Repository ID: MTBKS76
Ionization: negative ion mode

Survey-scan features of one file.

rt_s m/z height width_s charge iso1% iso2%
2088 1473.581 2.1e3 13 - - -
2088 728.274 1.9e3 122 - - -
2088 693.299 1.6e3 32 - - -
2088 1397.527 1.5e3 11 - - -
2090 1449.589 4.2e3 18 - - -
2090 1425.546 3.8e3 16 1 92 71
2092 1257.573 1.1e4 11 1 58 -
2092 1433.557 2.6e3 11 - - -
2092 290.944 1.5e3 569 - - -
2094 1259.590 8.2e3 18 1 56 26
2097 160.957 5.3e3 187 - - -
2097 207.060 3.8e3 193 - - -
2097 1035.467 3.4e3 12 - - -
2097 1475.592 1.2e3 12 - - -
2099 949.299 5.4e3 12 - - -
2099 515.120 2.9e3 14 - - -
2099 276.921 1.6e3 19 - - -
2099 1051.293 1.2e3 84 - - -
2101 737.324 6.1e3 14 1 34 -
2101 698.217 1.6e3 54 - - -
2104 207.051 2.0e3 112 - - -
2104 499.239 1.9e3 10 - - -
2104 806.801 1.6e3 15 - - -
2104 713.804 1.3e3 17 - - -
2109 743.257 1.2e3 13 - - -
2114 615.304 4.4e3 13 - - -
2114 729.297 2.5e3 13 - - -
2116 1389.624 8.3e3 13 1 66 -
2116 1152.549 8.1e3 13 1 44 19
2116 717.310 7.8e3 15 2 67 -
2116 751.304 2.8e3 10 2 46 -
2116 455.193 2.4e3 18 - - -
2116 501.199 1.4e3 18 - - -
2116 675.163 1.4e3 10 - - -
2119 523.181 2.4e3 15 - - -
2119 221.067 1.2e3 13 - - -
2122 1344.619 2.5e3 23 - - -
2122 907.291 2.2e3 15 - - -
2122 791.347 2.0e3 10 - - -
2122 1049.294 1.7e3 123 - - -
